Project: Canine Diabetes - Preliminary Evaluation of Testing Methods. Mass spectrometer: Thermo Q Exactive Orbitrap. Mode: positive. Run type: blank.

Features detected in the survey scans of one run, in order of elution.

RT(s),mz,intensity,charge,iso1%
833,405.262,1.8e5,-,-
833,99.014,1.7e5,-,-
834,389.111,3.2e5,1,34
834,411.093,2.1e5,1,39
834,406.137,7.9e4,-,-
834,223.063,6.0e4,-,-
834,371.100,1.2e5,1,37
834,111.142,6.9e4,-,-
834,400.305,6.1e4,-,-
834,92.006,9.1e4,-,-
835,421.748,6.0e4,-,-
835,128.118,1.1e5,-,-
835,82.022,7.7e4,-,-
835,126.103,7.6e4,-,-
835,140.082,6.6e4,-,-
835,103.086,1.0e5,-,-
835,434.260,6.9e4,-,-
836,91.008,2.9e5,-,-
836,92.503,2.4e5,-,-
836,702.213,7.9e4,-,-
836,82.022,8.5e4,-,-
836,272.258,7.0e4,-,-
836,305.268,1.0e5,-,-
836,322.294,1.4e5,1,22
836,84.058,1.0e5,-,-
837,110.988,2.2e5,-,-
837,255.231,9.3e4,-,-
837,342.779,9.7e4,-,-
837,327.250,9.3e4,-,-
837,431.756,9.2e4,2,64
837,91.027,1.0e5,-,-
837,111.054,1.3e5,-,-
837,237.184,6.3e4,-,-
838,282.910,1.1e5,-,-
838,70.991,1.5e5,-,-
838,84.058,8.3e4,-,-
838,454.373,6.0e4,-,-
839,225.221,8.8e4,-,-
839,92.006,8.1e4,-,-
839,91.027,8.0e4,-,-
